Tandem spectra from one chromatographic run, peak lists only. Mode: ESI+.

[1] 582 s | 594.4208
104.992 / 6; 125.030 / 5; 209.076 / 6; 210.079 / 5;
271.147 / 5; 277.181 / 5; 282.268 / 8; 283.196 / 6;
283.260 / 10; 315.290 / 6; 393.266 / 7; 479.257 / 5;
566.053 / 5; 574.153 / 6; 591.396 / 13; 592.456 / 5;
592.584 / 5; 594.419 / 100

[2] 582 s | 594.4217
197.152 / 3; 215.135 / 4; 219.109 / 3; 233.114 / 4;
262.121 / 3; 310.339 / 3; 350.104 / 3; 426.911 / 3;
428.915 / 3; 429.286 / 3; 493.289 / 3; 514.963 / 3;
557.383 / 3; 591.227 / 3; 591.413 / 3; 591.593 / 4;
591.935 / 3; 594.423 / 100

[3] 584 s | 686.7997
108.084 / 14; 115.075 / 10; 117.091 / 12; 137.105 / 8;
175.131 / 19; 350.017 / 8; 375.244 / 10; 420.293 / 9;
428.331 / 8; 449.292 / 12; 505.334 / 8; 621.432 / 9;
677.452 / 8; 683.330 / 8; 683.532 / 8; 684.373 / 9;
684.520 / 8; 686.802 / 100

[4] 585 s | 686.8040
90.982 / 6; 99.080 / 8; 101.096 / 9; 108.085 / 12;
117.090 / 8; 185.889 / 5; 195.151 / 6; 253.840 / 6;
262.199 / 10; 267.168 / 5; 325.221 / 15; 505.330 / 9;
567.303 / 6; 683.505 / 6; 683.645 / 9; 684.379 / 6;
684.705 / 6; 686.800 / 100

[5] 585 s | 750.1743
80.949 / 10; 193.032 / 10; 234.825 / 9; 276.990 / 12;
321.221 / 10; 327.198 / 11; 399.335 / 10; 420.837 / 8;
447.306 / 8; 535.361 / 9; 561.381 / 8; 579.368 / 9;
660.457 / 10; 730.996 / 10; 746.535 / 14; 746.689 / 11;
748.558 / 15; 750.171 / 100

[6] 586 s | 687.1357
87.045 / 5; 117.099 / 6; 159.134 / 5; 215.155 / 5;
255.176 / 5; 270.071 / 5; 349.272 / 5; 373.178 / 5;
409.768 / 6; 473.098 / 6; 503.326 / 5; 531.344 / 6;
547.844 / 7; 684.458 / 6; 684.551 / 6; 684.997 / 5;
685.438 / 34; 687.131 / 100

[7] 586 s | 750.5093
117.091 / 13; 146.112 / 16; 167.034 / 10; 209.044 / 12;
215.147 / 20; 235.154 / 15; 251.179 / 11; 359.927 / 10;
400.271 / 10; 583.300 / 11; 591.361 / 10; 696.944 / 12;
747.459 / 13; 747.531 / 16; 747.639 / 11; 748.528 / 19;
748.876 / 22; 750.501 / 100

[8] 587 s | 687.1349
108.085 / 5; 117.092 / 5; 175.129 / 5; 215.154 / 4;
313.220 / 4; 331.727 / 4; 363.919 / 4; 390.315 / 4;
495.275 / 4; 503.314 / 4; 570.375 / 6; 612.417 / 7;
616.135 / 4; 683.989 / 5; 684.489 / 7; 685.103 / 5;
685.430 / 15; 687.137 / 100

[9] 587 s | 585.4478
85.103 / 7; 121.060 / 6; 190.900 / 7; 197.076 / 6;
222.920 / 8; 233.907 / 6; 267.232 / 6; 283.265 / 9;
295.153 / 6; 297.297 / 6; 311.323 / 7; 394.975 / 7;
469.248 / 8; 486.299 / 6; 558.008 / 15; 568.861 / 7;
583.377 / 6; 585.449 / 100

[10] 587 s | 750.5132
223.100 / 7; 227.818 / 6; 269.172 / 8; 273.158 / 6;
280.095 / 7; 320.327 / 7; 427.437 / 6; 455.270 / 7;
467.313 / 10; 504.833 / 6; 520.665 / 8; 585.452 / 7;
686.469 / 6; 701.821 / 7; 726.867 / 6; 737.485 / 6;
747.200 / 6; 750.504 / 100

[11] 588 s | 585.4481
108.043 / 5; 123.047 / 3; 138.953 / 4; 195.096 / 4;
211.072 / 3; 312.197 / 3; 395.958 / 3; 455.987 / 3;
460.377 / 4; 529.401 / 4; 530.385 / 3; 558.013 / 4;
563.345 / 3; 563.552 / 4; 577.505 / 3; 582.316 / 3;
583.259 / 3; 585.449 / 100

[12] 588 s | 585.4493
80.946 / 3; 89.062 / 2; 101.059 / 2; 150.102 / 2;
152.001 / 2; 153.055 / 2; 243.936 / 2; 306.852 / 2;
389.232 / 2; 413.991 / 2; 452.807 / 2; 492.542 / 2;
542.990 / 2; 558.024 / 3; 563.558 / 3; 582.899 / 2;
583.375 / 2; 585.449 / 100

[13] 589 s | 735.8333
123.076 / 16; 137.107 / 32; 158.984 / 19; 187.028 / 15;
196.158 / 16; 215.146 / 15; 288.957 / 16; 316.212 / 17;
585.449 / 17; 631.423 / 18; 648.343 / 18; 682.463 / 17;
696.240 / 16; 722.966 / 20; 730.951 / 16; 733.505 / 76;
733.998 / 25; 735.835 / 100

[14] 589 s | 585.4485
82.944 / 3; 113.063 / 2; 197.081 / 3; 217.107 / 3;
247.043 / 2; 248.868 / 2; 305.116 / 2; 345.154 / 3;
419.009 / 3; 452.193 / 3; 530.384 / 4; 558.020 / 3;
582.259 / 3; 582.333 / 3; 583.284 / 3; 583.361 / 2;
583.431 / 3; 585.449 / 100

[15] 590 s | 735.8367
81.027 / 10; 101.094 / 9; 117.089 / 9; 173.078 / 25;
206.140 / 15; 359.243 / 9; 575.100 / 10; 609.956 / 9;
711.715 / 9; 731.666 / 11; 732.980 / 9; 733.171 / 9;
733.501 / 19; 733.584 / 14; 734.004 / 11; 734.079 / 10;
734.161 / 9; 735.845 / 100

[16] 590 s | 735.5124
117.090 / 63; 132.980 / 25; 137.108 / 34; 175.135 / 30;
178.118 / 26; 224.170 / 32; 275.857 / 32; 423.797 / 28;
447.295 / 25; 474.324 / 32; 563.390 / 23; 585.439 / 23;
621.412 / 26; 719.510 / 32; 732.054 / 25; 732.495 / 23;
733.542 / 57; 734.011 / 100

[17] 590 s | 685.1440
117.093 / 68; 123.041 / 93; 175.129 / 82; 195.797 / 77;
247.827 / 75; 249.052 / 68; 255.170 / 68; 263.002 / 77;
325.219 / 66; 389.256 / 89; 447.306 / 66; 576.372 / 73;
627.024 / 100; 643.431 / 73; 682.477 / 100; 682.553 / 89;
682.790 / 86; 683.373 / 100

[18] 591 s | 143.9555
100.112 / 5; 114.954 / 3; 116.971 / 3; 121.965 / 100;
121.994 / 5; 131.963 / 19; 133.976 / 3

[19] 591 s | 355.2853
87.052 / 5; 95.081 / 4; 113.047 / 4; 123.072 / 5;
173.078 / 4; 181.081 / 4; 186.101 / 4; 193.133 / 7;
270.168 / 5; 294.140 / 4; 353.207 / 4; 353.355 / 26;
355.281 / 100

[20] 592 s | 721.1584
159.130 / 8; 175.133 / 15; 194.958 / 11; 236.153 / 8;
293.190 / 8; 331.228 / 11; 345.900 / 9; 351.900 / 10;
366.244 / 11; 484.326 / 8; 491.489 / 8; 531.364 / 8;
633.446 / 8; 717.417 / 11; 718.986 / 16; 719.507 / 13;
719.658 / 9; 721.161 / 100

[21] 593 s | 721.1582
87.045 / 9; 108.084 / 10; 117.068 / 6; 117.095 / 8;
161.132 / 6; 234.839 / 8; 273.189 / 7; 479.283 / 7;
525.853 / 7; 682.440 / 7; 717.501 / 7; 718.826 / 14;
718.965 / 8; 719.164 / 8; 719.450 / 8; 719.493 / 8;
719.627 / 6; 721.156 / 100

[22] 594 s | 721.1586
123.044 / 19; 226.177 / 15; 228.167 / 13; 233.174 / 14;
235.148 / 15; 291.206 / 17; 331.218 / 15; 493.317 / 15;
505.358 / 21; 685.436 / 15; 717.485 / 24; 718.495 / 17;
718.973 / 18; 719.022 / 24; 719.357 / 21; 719.467 / 30;
719.603 / 14; 721.156 / 100

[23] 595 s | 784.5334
108.080 / 6; 175.113 / 7; 249.170 / 7; 267.836 / 7;
280.264 / 6; 389.771 / 6; 407.208 / 6; 408.270 / 6;
516.403 / 9; 728.066 / 6; 756.608 / 9; 781.599 / 6;
781.919 / 7; 782.087 / 9; 782.548 / 13; 782.796 / 6;
782.896 / 10; 784.533 / 100

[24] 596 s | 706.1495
108.087 / 19; 137.106 / 19; 176.797 / 45; 187.130 / 25;
189.000 / 19; 209.080 / 53; 298.188 / 26; 306.199 / 25;
333.242 / 22; 375.238 / 19; 416.275 / 31; 447.287 / 31;
507.848 / 35; 645.429 / 19; 664.439 / 23; 691.004 / 29;
704.498 / 27; 706.154 / 100

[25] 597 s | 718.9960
117.089 / 100; 203.049 / 56; 215.058 / 49; 230.142 / 53;
233.174 / 43; 283.279 / 51; 301.197 / 43; 336.725 / 43;
349.980 / 51; 458.810 / 62; 473.489 / 50; 476.220 / 54;
490.341 / 51; 622.307 / 44; 663.444 / 50; 716.985 / 56;
717.479 / 44; 719.006 / 88

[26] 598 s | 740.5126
279.191 / 11; 331.232 / 12; 341.911 / 13; 357.285 / 11;
379.210 / 9; 392.019 / 9; 639.451 / 11; 719.504 / 10;
720.803 / 11; 736.179 / 18; 736.448 / 10; 737.170 / 19;
738.200 / 9; 738.394 / 11; 738.549 / 16; 738.764 / 17;
739.010 / 37; 740.512 / 100

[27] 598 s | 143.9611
103.953 / 7; 104.961 / 8; 112.953 / 5; 114.954 / 12;
115.965 / 5; 117.978 / 6; 121.965 / 100; 126.966 / 5;
131.962 / 79; 132.960 / 6

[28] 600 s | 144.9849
115.965 / 3; 116.970 / 2; 117.951 / 2; 121.965 / 100;
122.972 / 4; 123.963 / 7; 131.961 / 40; 132.960 / 2;
133.959 / 6; 144.982 / 29

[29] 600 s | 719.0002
115.076 / 13; 137.099 / 14; 285.172 / 13; 325.188 / 14;
325.222 / 14; 327.076 / 15; 377.179 / 14; 380.756 / 14;
381.260 / 17; 467.811 / 18; 493.321 / 21; 551.335 / 14;
715.630 / 13; 716.035 / 14; 716.481 / 21; 716.732 / 22;
717.484 / 20; 719.000 / 100

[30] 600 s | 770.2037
150.028 / 11; 157.124 / 11; 171.022 / 11; 215.142 / 15;
240.130 / 13; 254.198 / 10; 369.209 / 13; 447.298 / 19;
461.801 / 14; 473.354 / 12; 547.363 / 12; 571.412 / 14;
617.553 / 15; 641.926 / 16; 715.474 / 11; 768.219 / 18;
768.542 / 34; 770.194 / 100

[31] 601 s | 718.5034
117.098 / 9; 209.065 / 9; 252.081 / 9; 262.182 / 13;
320.881 / 9; 326.162 / 9; 396.929 / 9; 439.206 / 11;
453.958 / 10; 551.314 / 12; 663.462 / 22; 700.339 / 14;
714.581 / 13; 715.205 / 10; 715.585 / 12; 716.020 / 13;
716.150 / 17; 718.503 / 100

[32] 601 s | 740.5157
79.052 / 9; 199.995 / 11; 252.041 / 11; 326.316 / 10;
409.254 / 8; 546.833 / 9; 577.195 / 8; 657.355 / 8;
658.445 / 8; 720.462 / 8; 720.803 / 14; 736.490 / 9;
736.852 / 9; 738.503 / 13; 738.537 / 20; 738.678 / 11;
738.990 / 8; 740.510 / 100

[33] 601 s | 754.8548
118.091 / 28; 137.108 / 22; 275.088 / 24; 287.015 / 25;
390.245 / 21; 433.303 / 23; 433.826 / 39; 569.882 / 23;
581.278 / 20; 685.445 / 26; 706.468 / 25; 711.014 / 23;
736.995 / 23; 750.271 / 25; 751.528 / 56; 752.526 / 39;
753.016 / 23; 754.856 / 100

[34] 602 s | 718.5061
177.119 / 10; 249.113 / 8; 293.877 / 11; 325.225 / 10;
336.726 / 11; 353.320 / 10; 390.299 / 8; 495.266 / 18;
531.685 / 8; 577.875 / 8; 596.145 / 9; 604.906 / 8;
607.391 / 19; 663.466 / 10; 681.097 / 8; 715.821 / 10;
716.710 / 8; 718.497 / 100

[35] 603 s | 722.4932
327.075 / 3; 383.140 / 5; 439.208 / 7; 495.270 / 6;
496.276 / 4; 551.325 / 3; 607.398 / 6; 608.407 / 3;
621.419 / 3; 663.455 / 20; 664.461 / 8; 665.448 / 3;
685.437 / 100; 686.442 / 29; 718.508 / 4; 719.001 / 13;
719.495 / 6; 720.825 / 23

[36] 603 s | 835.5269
173.078 / 100; 174.085 / 8; 291.124 / 5; 352.790 / 5;
380.756 / 5; 395.265 / 4; 447.332 / 4; 685.433 / 5;
721.504 / 4; 816.033 / 5; 831.882 / 6; 831.921 / 6;
832.245 / 8; 832.576 / 8; 832.880 / 14; 833.224 / 11;
833.316 / 5; 833.886 / 5

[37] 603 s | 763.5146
101.071 / 100; 102.073 / 11; 151.083 / 5; 291.215 / 6;
325.217 / 4; 344.896 / 4; 422.121 / 5; 488.319 / 5;
489.307 / 5; 538.319 / 4; 561.871 / 5; 620.914 / 4;
652.685 / 5; 663.458 / 8; 664.332 / 5; 728.987 / 6;
740.837 / 7; 760.582 / 4

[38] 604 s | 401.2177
211.126 / 5; 223.015 / 5; 231.108 / 6; 269.106 / 6;
274.173 / 5; 278.100 / 7; 325.141 / 11; 328.986 / 6;
352.681 / 9; 353.180 / 14; 353.672 / 7; 354.182 / 22;
359.991 / 6; 367.129 / 5; 373.193 / 6; 379.992 / 6;
391.219 / 6; 399.313 / 100

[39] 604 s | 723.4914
327.081 / 3; 383.140 / 4; 439.209 / 3; 440.205 / 2;
495.268 / 7; 551.323 / 6; 552.338 / 2; 607.391 / 8;
663.453 / 17; 664.456 / 7; 685.436 / 100; 686.439 / 33;
687.439 / 7; 720.824 / 7; 721.158 / 10; 721.490 / 5;
721.823 / 3

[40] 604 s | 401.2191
117.958 / 7; 282.289 / 6; 352.677 / 45; 353.185 / 11;
353.676 / 16; 354.177 / 13; 354.688 / 5; 367.995 / 7;
368.025 / 6; 368.996 / 6; 378.005 / 25; 378.707 / 5;
379.001 / 5; 382.699 / 6; 389.705 / 7; 390.207 / 7;
399.255 / 6; 399.307 / 100

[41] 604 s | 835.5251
173.078 / 100; 384.762 / 4; 685.445 / 4; 721.159 / 4;
744.268 / 4; 745.216 / 4; 769.873 / 4; 796.543 / 4;
805.160 / 4; 811.611 / 3; 831.564 / 8; 831.918 / 5;
832.240 / 8; 832.553 / 4; 832.644 / 5; 832.885 / 11;
833.237 / 16; 833.557 / 13

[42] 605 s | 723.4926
327.075 / 3; 383.144 / 4; 439.202 / 4; 440.221 / 3;
495.269 / 5; 551.324 / 6; 607.393 / 5; 663.453 / 14;
664.462 / 6; 665.473 / 2; 685.436 / 100; 686.440 / 29;
687.443 / 5; 720.824 / 8; 721.164 / 8; 721.483 / 4

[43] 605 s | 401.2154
115.963 / 14; 206.965 / 4; 262.047 / 6; 312.928 / 4;
336.982 / 4; 352.678 / 27; 353.676 / 21; 354.182 / 14;
359.991 / 5; 360.181 / 4; 367.999 / 19; 369.001 / 5;
378.002 / 26; 387.009 / 6; 389.009 / 5; 389.712 / 9;
399.231 / 10; 399.309 / 100

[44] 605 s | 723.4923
327.082 / 2; 383.139 / 3; 439.200 / 5; 495.262 / 6;
551.321 / 5; 552.330 / 2; 607.394 / 3; 663.454 / 11;
664.454 / 5; 685.436 / 100; 686.437 / 29; 687.442 / 6;
720.820 / 4; 721.158 / 7; 721.492 / 5

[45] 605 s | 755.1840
108.091 / 11; 244.159 / 15; 271.156 / 8; 347.755 / 7;
507.561 / 8; 554.913 / 10; 663.444 / 9; 686.444 / 9;
693.405 / 10; 709.734 / 9; 725.814 / 9; 738.764 / 7;
752.381 / 8; 752.492 / 8; 752.545 / 9; 752.992 / 7;
753.533 / 9; 755.173 / 100

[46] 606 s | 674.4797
87.093 / 6; 166.127 / 7; 263.163 / 8; 283.113 / 6;
324.187 / 7; 325.172 / 9; 349.034 / 7; 371.250 / 7;
372.244 / 6; 404.768 / 7; 449.131 / 6; 466.304 / 8;
651.494 / 9; 671.474 / 7; 671.565 / 7; 671.788 / 8;
672.488 / 13; 674.478 / 100

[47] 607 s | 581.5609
132.988 / 9; 209.062 / 10; 282.279 / 100; 283.089 / 9;
283.283 / 17; 284.283 / 9; 325.323 / 23; 326.307 / 12;
343.335 / 28; 381.049 / 11; 424.178 / 9; 430.960 / 9;
436.982 / 9; 438.783 / 9; 526.276 / 9; 534.507 / 10;
579.426 / 15; 581.555 / 63

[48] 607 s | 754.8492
233.172 / 10; 278.159 / 12; 360.259 / 11; 489.330 / 12;
492.315 / 10; 677.711 / 11; 685.468 / 16; 714.034 / 11;
724.839 / 11; 736.484 / 14; 737.500 / 14; 737.927 / 10;
749.495 / 13; 751.524 / 14; 752.504 / 11; 752.598 / 11;
753.190 / 28; 754.845 / 100

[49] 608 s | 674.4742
161.115 / 8; 177.116 / 9; 210.052 / 8; 211.099 / 8;
222.112 / 9; 278.697 / 14; 305.241 / 8; 336.214 / 10;
417.320 / 9; 532.026 / 10; 575.274 / 9; 671.157 / 9;
671.412 / 9; 671.474 / 11; 671.551 / 8; 672.010 / 9;
672.446 / 16; 674.478 / 100

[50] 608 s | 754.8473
135.113 / 24; 165.162 / 25; 252.168 / 28; 296.860 / 28;
311.193 / 22; 351.919 / 25; 374.922 / 30; 389.276 / 27;
441.207 / 23; 583.905 / 25; 689.608 / 35; 690.973 / 26;
740.237 / 25; 744.436 / 25; 751.517 / 36; 752.004 / 23;
753.169 / 27; 754.847 / 100

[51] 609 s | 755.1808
181.085 / 5; 229.049 / 6; 244.171 / 4; 279.152 / 5;
313.193 / 5; 345.236 / 5; 373.222 / 4; 393.200 / 5;
441.209 / 5; 451.306 / 4; 453.301 / 9; 534.858 / 8;
543.380 / 6; 647.443 / 6; 709.430 / 6; 753.188 / 9;
753.266 / 8; 755.181 / 100

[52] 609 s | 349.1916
160.116 / 27; 172.869 / 23; 179.069 / 16; 188.044 / 26;
194.010 / 25; 195.025 / 19; 216.027 / 19; 223.037 / 18;
249.113 / 32; 261.180 / 19; 279.192 / 22; 291.194 / 19;
294.140 / 19; 302.274 / 19; 333.160 / 19; 333.195 / 25;
347.185 / 100

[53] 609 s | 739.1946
101.096 / 52; 108.088 / 43; 155.036 / 50; 302.206 / 50;
365.745 / 68; 389.255 / 54; 393.008 / 50; 561.360 / 59;
590.070 / 71; 596.109 / 66; 605.922 / 43; 663.329 / 52;
687.748 / 70; 718.122 / 48; 720.151 / 54; 730.535 / 46;
735.097 / 45; 736.478 / 100

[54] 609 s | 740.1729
90.997 / 13; 137.057 / 12; 274.211 / 13; 323.156 / 13;
331.730 / 13; 416.771 / 14; 432.288 / 15; 448.296 / 13;
554.382 / 15; 647.885 / 14; 709.474 / 14; 724.008 / 17;
734.000 / 12; 737.266 / 12; 737.345 / 13; 737.466 / 13;
738.505 / 62; 740.166 / 100

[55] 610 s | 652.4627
87.041 / 6; 190.903 / 6; 191.861 / 5; 217.106 / 6;
273.014 / 6; 282.286 / 8; 291.189 / 6; 311.312 / 5;
324.186 / 6; 331.206 / 6; 487.006 / 6; 493.115 / 7;
605.404 / 8; 612.007 / 6; 649.329 / 7; 649.455 / 12;
649.984 / 12; 652.467 / 100

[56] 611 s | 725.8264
99.073 / 9; 117.091 / 9; 293.193 / 10; 349.177 / 9;
412.282 / 9; 439.203 / 10; 488.035 / 8; 505.339 / 9;
621.418 / 11; 685.436 / 100; 686.442 / 35; 687.449 / 31;
689.283 / 8; 697.210 / 10; 722.186 / 10; 723.099 / 10;
723.515 / 11; 725.833 / 48

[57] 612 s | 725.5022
108.085 / 10; 327.141 / 9; 490.215 / 10; 495.304 / 10;
554.392 / 12; 561.251 / 10; 584.883 / 10; 637.358 / 10;
663.461 / 16; 667.453 / 13; 685.436 / 86; 686.435 / 40;
687.452 / 12; 722.149 / 11; 723.349 / 12; 723.689 / 11;
724.000 / 31; 725.500 / 100

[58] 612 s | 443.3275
95.039 / 6; 111.042 / 7; 119.956 / 9; 123.042 / 14;
137.057 / 8; 139.039 / 5; 150.998 / 7; 165.004 / 5;
218.916 / 7; 292.928 / 6; 319.145 / 5; 333.292 / 11;
352.662 / 6; 391.273 / 5; 394.999 / 6; 401.012 / 5;
441.170 / 7; 443.331 / 100

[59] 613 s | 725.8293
217.100 / 10; 287.193 / 8; 293.195 / 15; 308.196 / 9;
393.033 / 11; 641.008 / 8; 663.454 / 14; 665.477 / 9;
685.436 / 78; 686.439 / 31; 696.476 / 8; 722.482 / 9;
723.499 / 13; 723.696 / 11; 723.752 / 14; 723.994 / 29;
724.243 / 20; 725.830 / 100

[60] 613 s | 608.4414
117.094 / 12; 119.954 / 9; 173.134 / 13; 200.854 / 9;
255.155 / 7; 263.264 / 8; 283.060 / 9; 283.110 / 7;
311.152 / 7; 326.200 / 7; 363.187 / 11; 455.223 / 8;
547.374 / 7; 591.525 / 7; 605.581 / 8; 605.963 / 14;
606.595 / 18; 608.440 / 100

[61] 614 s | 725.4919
137.109 / 14; 173.079 / 22; 175.132 / 12; 234.056 / 15;
337.227 / 17; 351.740 / 17; 394.344 / 16; 450.290 / 12;
672.471 / 12; 677.088 / 13; 685.433 / 100; 686.439 / 75;
687.438 / 20; 707.165 / 14; 721.986 / 13; 723.478 / 16;
723.745 / 20; 725.499 / 81

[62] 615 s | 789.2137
124.091 / 20; 233.174 / 11; 235.141 / 11; 272.723 / 11;
279.189 / 13; 307.701 / 18; 421.212 / 12; 488.855 / 11;
591.426 / 16; 619.516 / 16; 692.704 / 12; 748.510 / 11;
786.158 / 11; 786.661 / 14; 786.892 / 17; 787.498 / 15;
787.551 / 12; 789.204 / 100

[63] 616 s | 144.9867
101.948 / 3; 117.981 / 2; 121.965 / 100; 123.964 / 3;
130.954 / 2; 131.962 / 44; 132.960 / 2; 133.971 / 5

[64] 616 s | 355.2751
103.078 / 46; 177.117 / 49; 183.063 / 70; 247.171 / 49;
258.839 / 68; 293.027 / 51; 353.276 / 100; 353.348 / 54

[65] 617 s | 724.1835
115.078 / 36; 157.126 / 33; 195.145 / 45; 230.165 / 46;
393.165 / 33; 437.241 / 33; 467.322 / 32; 495.265 / 31;
509.061 / 32; 664.919 / 31; 685.429 / 100; 686.457 / 56;
703.997 / 33; 709.745 / 57; 711.999 / 41; 721.314 / 33;
721.530 / 34; 722.517 / 37

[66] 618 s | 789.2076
153.103 / 7; 159.034 / 7; 206.031 / 7; 207.020 / 6;
268.182 / 6; 278.929 / 10; 325.219 / 13; 358.141 / 6;
380.753 / 7; 409.269 / 10; 439.213 / 8; 475.819 / 6;
512.019 / 8; 554.898 / 9; 649.112 / 7; 786.798 / 7;
787.408 / 7; 789.206 / 100

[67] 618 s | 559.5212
105.996 / 6; 123.041 / 8; 171.089 / 5; 181.085 / 7;
196.069 / 6; 217.120 / 7; 223.104 / 7; 253.127 / 5;
296.969 / 5; 332.122 / 5; 352.145 / 5; 391.267 / 5;
411.207 / 6; 441.210 / 5; 557.280 / 6; 557.393 / 7;
557.446 / 8; 559.516 / 100

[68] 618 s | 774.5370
108.086 / 9; 117.089 / 9; 231.207 / 9; 243.169 / 11;
267.145 / 9; 380.718 / 12; 384.255 / 10; 389.227 / 9;
413.218 / 9; 488.314 / 9; 507.051 / 9; 770.996 / 9;
771.284 / 16; 771.525 / 11; 772.464 / 10; 772.775 / 10;
772.869 / 11; 774.533 / 100

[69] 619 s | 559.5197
80.946 / 5; 123.044 / 6; 159.966 / 5; 173.081 / 6;
174.111 / 5; 196.026 / 5; 217.133 / 5; 282.281 / 9;
285.193 / 7; 307.151 / 7; 335.224 / 5; 495.986 / 5;
515.989 / 5; 516.236 / 6; 539.979 / 5; 557.336 / 5;
557.461 / 8; 559.521 / 100

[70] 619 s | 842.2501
313.204 / 22; 336.971 / 23; 409.298 / 25; 623.085 / 21;
641.961 / 23; 797.570 / 27; 802.879 / 25; 837.284 / 27;
838.241 / 28; 838.565 / 34; 838.617 / 26; 838.908 / 20;
839.892 / 20; 840.093 / 60; 840.255 / 25; 840.320 / 62;
840.588 / 71; 842.246 / 100

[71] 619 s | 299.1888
167.997 / 6; 175.036 / 7; 184.892 / 4; 224.150 / 5;
253.156 / 4; 253.179 / 17; 254.182 / 5; 272.147 / 6;
280.258 / 5; 282.276 / 5; 283.169 / 4; 297.243 / 8;
299.184 / 100

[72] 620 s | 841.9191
212.110 / 16; 228.815 / 18; 272.839 / 16; 320.869 / 18;
330.883 / 15; 417.104 / 13; 419.324 / 14; 720.494 / 14;
783.147 / 17; 796.791 / 26; 811.557 / 14; 826.319 / 14;
837.572 / 39; 837.911 / 49; 838.231 / 37; 839.577 / 28;
839.641 / 17; 840.325 / 100

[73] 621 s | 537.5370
80.023 / 3; 197.043 / 4; 204.864 / 4; 215.108 / 4;
217.114 / 4; 254.251 / 7; 281.296 / 21; 282.278 / 100;
283.284 / 20; 291.116 / 3; 299.302 / 8; 300.313 / 5;
345.104 / 4; 475.068 / 4; 500.973 / 4; 523.285 / 3;
534.341 / 8; 537.540 / 66

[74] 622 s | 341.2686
145.015 / 6; 157.997 / 5; 169.029 / 4; 177.115 / 5;
238.148 / 6; 253.068 / 5; 287.117 / 5; 296.921 / 5;
297.021 / 4; 316.729 / 6; 327.061 / 4; 339.155 / 5;
339.189 / 5; 341.266 / 100
